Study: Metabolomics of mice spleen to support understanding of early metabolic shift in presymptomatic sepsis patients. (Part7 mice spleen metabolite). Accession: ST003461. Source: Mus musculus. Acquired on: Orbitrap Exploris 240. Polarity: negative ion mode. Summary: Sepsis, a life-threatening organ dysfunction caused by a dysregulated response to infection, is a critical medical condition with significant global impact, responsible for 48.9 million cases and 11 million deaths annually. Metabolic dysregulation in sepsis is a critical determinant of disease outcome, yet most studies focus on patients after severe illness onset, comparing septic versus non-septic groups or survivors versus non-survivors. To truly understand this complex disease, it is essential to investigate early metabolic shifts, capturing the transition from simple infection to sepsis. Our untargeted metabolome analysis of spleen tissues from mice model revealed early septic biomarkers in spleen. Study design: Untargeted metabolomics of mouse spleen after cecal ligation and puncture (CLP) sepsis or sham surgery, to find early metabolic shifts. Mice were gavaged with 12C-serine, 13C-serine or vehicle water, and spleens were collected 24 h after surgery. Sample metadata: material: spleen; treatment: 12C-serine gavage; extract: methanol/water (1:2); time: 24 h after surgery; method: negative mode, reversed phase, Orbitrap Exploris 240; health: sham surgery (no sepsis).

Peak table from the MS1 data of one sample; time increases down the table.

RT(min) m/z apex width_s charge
5.13 432.124 6.4e4 3 -
5.13 286.026 6.3e4 3 -
5.14 502.174 4.6e5 3 1
5.14 327.987 3.7e5 3 -
5.14 300.042 2.3e5 3 -
5.14 301.050 2.0e5 3 -
5.14 554.222 2.0e5 3 -
5.14 291.021 1.9e5 3 -
5.14 326.997 1.8e5 3 1
5.14 494.142 1.8e5 3 -
5.14 290.013 1.2e5 3 -
5.14 317.093 1.0e5 3 -
5.14 344.051 9.5e4 3 -
5.14 414.034 7.5e4 3 -
5.14 686.327 7.3e4 3 -
5.14 404.006 7.1e4 3 -
5.14 342.052 7.0e4 3 -
5.14 348.996 6.9e4 3 -
5.14 446.980 6.8e4 3 -
5.14 359.024 6.6e4 3 -
5.14 428.215 6.6e4 3 -
5.14 88.040 6.5e4 3 -
5.14 359.230 6.4e4 3 -
5.14 334.023 5.8e4 3 -
5.15 237.088 4.4e5 3 1
5.15 102.949 3.1e5 3 -
5.15 385.257 1.7e5 3 -
5.15 423.037 1.4e5 3 -
5.15 309.113 1.3e5 3 -
5.15 332.146 1.3e5 3 -
5.15 378.040 1.2e5 3 -
5.15 413.008 1.2e5 3 -
5.15 483.221 8.9e4 2 -
5.15 392.108 8.0e4 3 -
5.15 339.838 7.4e4 17 -
5.15 273.065 6.6e4 5 -
5.16 294.110 4.1e5 3 -
5.16 376.066 2.1e5 3 -
5.16 137.899 1.6e5 15 -
5.16 303.084 8.8e4 3 -
5.16 185.845 8.6e4 16 -
5.16 211.918 8.6e4 15 -
5.17 180.973 1.3e5 42 -
5.17 465.211 1.0e5 4 -
5.17 316.152 6.0e4 3 -
5.18 212.104 3.8e5 3 1
5.18 337.137 2.2e5 3 -
5.18 320.146 1.8e5 2 -
5.18 411.920 1.7e5 3 1
5.18 419.064 9.5e4 3 -
5.18 367.048 8.0e4 3 -
5.18 399.007 7.7e4 3 -
5.18 242.115 7.2e4 3 -
5.19 385.972 3.7e5 4 1
5.19 375.944 3.5e5 3 1
5.19 365.071 2.9e5 3 1
5.19 288.157 1.7e5 3 -
5.19 287.055 1.5e5 3 -
5.19 319.066 1.5e5 3 -
5.19 343.199 1.0e5 3 -
5.20 155.874 1.5e5 12 -
5.20 256.955 1.2e5 19 -
5.20 219.845 1.2e5 11 -
5.20 857.955 1.1e5 3 2
5.20 373.173 6.2e4 3 -
5.21 215.869 2.5e5 11 -
5.21 227.894 2.0e5 15 -
5.21 229.874 1.6e5 16 -
5.21 217.866 1.5e5 11 -
5.21 127.870 1.4e5 11 -
5.21 221.843 8.1e4 15 -
5.21 522.269 7.6e4 3 -
5.21 170.833 7.1e4 17 -
5.21 207.837 6.5e4 7 -
5.23 329.220 2.9e5 3 -
5.23 553.238 2.4e5 3 1
5.23 205.840 7.0e4 3 -
5.23 789.954 6.9e4 3 -
5.24 313.971 5.0e5 3 -
5.24 308.125 4.0e5 3 1
5.24 324.097 3.4e5 3 -
5.24 286.026 2.9e5 3 -
5.24 287.034 2.8e5 3 -
5.24 288.120 2.0e5 3 -
5.24 277.005 1.6e5 3 -
5.24 275.997 1.6e5 3 -
5.24 351.116 1.5e5 3 -
5.24 312.982 1.4e5 3 -
5.24 326.094 1.3e5 3 -
5.24 143.119 1.1e5 2 -
5.24 303.078 1.0e5 3 -
5.24 334.980 9.9e4 3 -
5.24 255.096 9.0e4 2 -
5.24 314.979 8.5e4 3 -
5.24 315.968 8.3e4 3 -
5.24 330.036 8.3e4 2 -
5.24 289.034 7.3e4 3 -
5.24 432.964 7.1e4 2 -
5.24 400.019 7.1e4 3 -
5.24 389.990 6.2e4 3 -
5.24 188.106 6.0e4 2 -
5.24 279.002 5.9e4 2 -
5.25 742.321 1.6e5 3 -
5.25 355.235 6.6e4 4 -
5.26 411.012 3.5e5 3 -
5.26 412.020 3.4e5 3 -
5.26 302.066 3.0e5 3 -
5.26 329.085 2.5e5 3 -
5.26 343.199 1.7e5 3 -
5.26 334.077 1.6e5 3 -
5.26 633.111 1.3e5 3 -
5.26 449.215 1.1e5 3 -
5.26 366.014 1.0e5 3 -
5.26 304.063 9.2e4 3 -
5.26 390.954 8.2e4 3 -
5.26 401.991 7.0e4 3 -
5.26 511.945 5.9e4 3 -
5.27 725.846 2.2e5 3 2
5.27 362.042 1.7e5 3 -
5.27 400.983 1.1e5 3 -
5.28 346.162 3.2e5 3 -
5.28 908.475 1.3e5 3 -
5.29 125.873 2.2e5 4 -
5.29 385.997 2.0e5 3 -
5.29 396.026 2.0e5 3 -
5.29 375.969 1.8e5 3 -
5.29 331.178 1.5e5 3 -
5.30 344.183 3.4e5 3 -
5.30 233.097 3.2e5 3 -
5.30 659.301 2.9e5 3 1
5.30 357.961 9.8e4 3 -
5.30 321.985 8.8e4 3 -
5.30 783.359 7.4e4 3 -
5.30 332.014 5.9e4 3 -
5.31 342.002 5.1e5 3 -
5.31 341.013 4.9e5 3 1
5.31 305.036 4.6e5 3 -
5.31 315.065 4.6e5 3 -
5.31 314.057 2.4e5 3 -
5.31 304.028 1.4e5 3 -
5.31 331.109 1.4e5 4 -
5.31 216.137 1.3e5 3 -
5.31 358.067 1.3e5 5 -
5.31 307.033 1.3e5 3 -
5.31 348.038 9.7e4 3 -
5.31 428.050 9.0e4 3 -
5.31 368.032 8.9e4 3 -
5.31 349.120 7.9e4 3 -
5.31 383.052 7.7e4 3 -
5.31 419.029 7.5e4 3 -
5.31 373.040 7.3e4 3 -
5.31 364.019 6.8e4 3 -
5.31 450.967 6.7e4 3 -
5.31 363.011 6.2e4 3 -
5.31 357.225 6.1e4 3 -
5.33 558.271 2.2e5 3 2
5.33 460.995 1.5e5 3 1
5.33 317.065 1.4e5 3 -
5.33 356.068 1.3e5 3 -
5.33 329.133 1.3e5 4 -
5.33 365.135 1.0e5 3 -
5.33 485.183 7.9e4 3 -
5.34 213.088 2.6e5 3 -
5.34 613.136 2.1e5 2 -
5.34 649.113 1.9e5 2 -
5.34 597.211 9.6e4 3 -
5.34 308.102 7.4e4 3 -
5.35 414.272 4.4e5 3 1
5.35 295.094 4.2e5 3 -
5.35 357.214 4.2e5 3 -
5.35 444.002 3.5e5 3 1
5.35 488.999 2.8e5 3 1
5.35 689.161 2.4e5 2 -
5.35 469.949 2.1e5 3 -
5.35 277.083 1.8e5 3 -
5.35 433.973 1.6e5 3 -
5.35 468.942 1.6e5 3 -
5.35 485.005 1.6e5 2 -
5.35 290.118 1.6e5 3 -
5.35 381.155 1.6e5 3 -
5.35 397.061 1.3e5 4 -
5.35 471.946 1.3e5 3 -
5.35 589.932 1.2e5 3 -
5.35 332.146 1.1e5 3 -
5.35 459.171 1.1e5 3 -
5.35 774.446 1.0e5 3 2
5.35 387.189 1.0e5 3 -
5.35 412.064 1.0e5 3 -
5.35 302.135 7.4e4 4 -
5.35 134.048 7.4e4 4 -
5.35 487.166 7.2e4 3 -
5.35 459.997 6.5e4 3 -
5.35 388.084 6.5e4 3 -
5.35 504.994 6.1e4 3 -
5.35 806.472 5.9e4 3 -
5.36 406.123 5.1e5 3 -
5.36 532.264 3.1e5 3 1
5.36 780.401 2.8e5 3 1
5.36 578.270 2.0e5 3 -
5.36 392.055 1.8e5 3 -
